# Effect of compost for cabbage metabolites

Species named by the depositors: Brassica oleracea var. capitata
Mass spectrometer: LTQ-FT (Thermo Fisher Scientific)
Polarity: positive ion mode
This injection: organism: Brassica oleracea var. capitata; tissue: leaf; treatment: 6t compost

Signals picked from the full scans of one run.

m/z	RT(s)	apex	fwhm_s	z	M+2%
810.340	9	3.4e4	15	2	-
405.210	9	2.2e4	18	-	-
405.461	9	1.7e4	18	-	-
307.989	9	1.6e4	18	-	-
309.985	9	1.1e4	5	-	-
540.947	11	3.4e4	9	-	-
1362.769	11	1.3e4	15	-	-
309.986	16	1.1e4	13	-	-
405.200	18	1.6e4	10	-	-
818.398	18	1.1e4	12	2	-
154.000	19	1.7e4	15	-	-
609.230	19	1.5e4	13	-	-
1116.059	19	1.4e4	15	-	-
269.948	19	1.2e4	13	-	-
405.452	19	1.1e4	16	-	-
1080.221	19	8.5e3	15	-	-
311.005	19	7.9e3	13	-	-
154.997	19	7.8e3	12	-	-
405.712	19	7.3e3	12	-	-
153.998	19	7.0e3	13	-	-
818.871	19	6.9e3	18	-	-
829.389	19	6.8e3	8	-	-
304.642	30	2.9e4	7	-	-
311.988	31	2.0e4	6	-	-
834.910	31	2.0e4	9	-	-
1080.553	31	2.0e4	6	-	-
310.994	31	1.9e4	6	-	-
818.397	31	1.6e4	6	2	-
310.998	31	1.5e4	27	-	-
308.997	31	1.5e4	9	-	-
269.948	31	1.4e4	9	-	-
1102.620	31	1.3e4	42	-	-
810.328	31	1.1e4	10	-	-
405.698	31	1.1e4	9	-	-
223.516	31	1.0e4	12	-	-
829.390	31	9.8e3	9	-	-
534.937	31	8.8e3	15	-	-
570.826	31	8.7e3	16	-	-
541.281	31	8.6e3	12	-	-
305.135	31	7.8e3	6	-	-
117.590	31	7.7e3	27	-	-
154.000	33	9.5e3	8	-	-
310.994	39	7.9e3	24	-	-
550.852	39	7.5e3	36	-	-
154.001	42	7.7e3	12	-	-
540.947	45	2.9e4	12	-	-
380.032	45	2.2e4	25	-	-
405.209	45	2.1e4	6	-	-
154.000	45	1.3e4	6	-	-
269.948	45	1.2e4	8	-	-
829.893	45	7.3e3	15	-	-
1080.221	45	6.7e3	13	-	-
570.325	45	6.6e3	18	-	-
378.030	46	7.5e3	11	-	-
1126.045	52	7.2e3	13	-	-
540.946	55	3.9e4	10	-	-
818.397	55	1.8e4	9	-	-
269.948	55	1.1e4	9	-	-
818.370	55	9.8e3	10	-	-
835.411	55	8.8e3	30	-	-
608.266	55	8.6e3	18	-	-
235.183	57	2.2e4	9	-	-
380.032	57	1.8e4	21	-	-
810.340	57	1.7e4	7	-	-
1101.621	57	1.7e4	46	-	-
307.989	57	1.0e4	9	-	-
1360.761	70	4.5e4	7	2	-
405.210	70	3.3e4	7	2	-
834.910	70	3.0e4	7	-	-
1101.633	70	2.6e4	7	-	-
405.201	70	2.1e4	7	-	-
405.460	70	2.0e4	7	-	-
154.001	70	2.0e4	7	-	-
609.229	70	1.9e4	7	-	-
570.325	70	1.7e4	12	-	-
1362.768	70	1.6e4	7	-	-
609.314	70	1.6e4	7	-	-
269.948	70	1.5e4	13	-	-
405.452	70	1.5e4	9	-	-
579.270	70	1.2e4	15	-	-
829.390	70	9.9e3	20	-	-
405.219	70	9.7e3	20	-	-
405.470	70	8.3e3	10	-	-
305.135	70	7.9e3	12	-	-
1101.560	70	7.7e3	12	-	-
308.977	70	7.4e3	27	-	-
1080.220	70	7.1e3	15	3	-
562.345	70	7.0e3	108	-	-
236.184	76	3.1e4	9	-	-
312.998	76	1.2e4	12	-	-
376.034	76	8.5e3	37	-	-
811.401	87	4.5e4	8	-	-
609.238	87	2.9e4	17	-	-
812.422	87	2.3e4	8	-	-
641.271	87	2.2e4	8	-	-
819.417	87	1.5e4	8	-	-
570.325	87	1.4e4	9	-	-
811.878	87	1.4e4	8	-	-
154.001	87	1.3e4	9	-	-
307.989	87	1.3e4	9	-	-
1080.554	87	1.3e4	17	-	-
405.201	87	1.3e4	8	2	-
405.460	87	1.0e4	8	-	-
309.986	87	9.1e3	8	-	-
154.999	87	7.8e3	13	-	-
154.998	87	7.7e3	8	-	-
405.456	87	6.9e3	8	-	-
640.286	87	6.7e3	8	-	-
818.916	88	4.5e4	8	-	-
312.998	88	3.0e4	8	-	-
1362.267	88	2.7e4	8	-	-
405.209	88	1.7e4	8	-	-
304.644	88	1.4e4	20	-	-
313.992	88	1.3e4	6	-	-
657.266	88	9.9e3	9	-	-
818.898	88	9.6e3	6	-	-
835.411	88	9.5e3	9	-	-
153.998	88	9.3e3	8	-	-
550.836	88	8.6e3	6	-	-
267.953	88	7.6e3	11	-	-
822.411	88	7.6e3	59	-	-
265.954	90	2.0e4	6	-	-
608.267	93	6.8e3	39	-	-
540.612	97	4.5e4	9	3	-
405.196	97	3.8e4	7	2	-
405.447	97	2.9e4	7	-	-
834.409	97	2.8e4	9	2	-
312.998	97	2.5e4	10	-	-
269.948	97	2.2e4	7	-	-
1080.889	97	2.1e4	9	-	-
1116.055	97	2.1e4	9	-	-
405.200	97	1.8e4	7	2	-
377.041	97	1.7e4	27	-	-
818.395	97	1.7e4	7	2	-
1102.620	97	1.6e4	11	-	-
153.999	97	1.6e4	9	-	-
376.029	97	1.6e4	7	-	-
405.451	97	1.2e4	7	-	-
1102.778	97	1.2e4	11	-	-
818.369	97	1.2e4	7	-	-
154.997	97	1.1e4	7	-	-
1336.875	97	1.1e4	87	-	-
1081.223	97	1.0e4	22	-	-
117.590	97	1.0e4	9	-	-
304.630	97	9.1e3	10	-	-
405.219	97	8.5e3	12	-	-
203.088	97	8.1e3	12	-	-
611.301	97	8.0e3	9	-	-
117.589	97	7.9e3	7	-	-
1279.554	97	7.6e3	7	-	-
305.143	97	6.9e3	18	-	-
154.999	97	6.8e3	22	-	-
154.001	99	8.7e3	12	-	-
1123.718	105	1.8e4	66	-	-
379.039	105	1.1e4	11	-	-
235.179	111	3.1e4	9	-	-
811.403	116	4.5e4	10	-	-
304.637	116	3.2e4	6	-	-
405.211	116	2.9e4	5	-	-
405.462	116	2.5e4	6	-	-
304.646	116	2.3e4	8	-	-
305.144	116	1.7e4	11	-	-
309.985	116	1.6e4	6	-	-
154.000	116	1.5e4	8	-	-
570.327	116	1.3e4	16	-	-
310.998	116	1.3e4	16	-	-
1361.717	116	1.2e4	9	-	-
405.216	116	7.8e3	14	-	-
405.468	116	6.9e3	9	-	-
153.998	119	1.1e4	7	-	-
844.460	119	7.6e3	41	-	-
223.510	119	7.3e3	9	-	-
265.954	120	3.0e4	12	-	-
561.843	126	9.0e3	187	-	-
810.339	128	4.1e4	15	2	-
812.422	128	3.7e4	14	-	-
810.455	128	3.6e4	15	2	-
811.440	128	2.8e4	14	-	-
834.911	128	2.5e4	6	-	-
405.461	128	2.5e4	11	-	-
304.646	128	2.1e4	11	2	-
269.948	128	2.1e4	15	-	-
1080.890	128	2.0e4	6	-	-
154.001	128	1.9e4	14	-	-
609.230	128	1.9e4	19	-	-
405.201	128	1.8e4	14	-	-
405.451	128	1.3e4	15	-	-
608.275	128	1.2e4	14	-	-
405.205	128	1.2e4	8	-	-
154.999	128	1.2e4	15	-	-
203.096	128	1.1e4	14	-	-
534.937	128	1.1e4	12	-	-
1102.617	128	1.0e4	14	-	-
405.219	128	9.8e3	15	-	-
1081.225	128	9.7e3	15	-	-
810.980	128	8.8e3	30	-	-
154.997	128	7.9e3	8	-	-
818.365	128	7.9e3	11	-	-
308.977	128	7.5e3	17	-	-
611.301	128	7.4e3	18	-	-
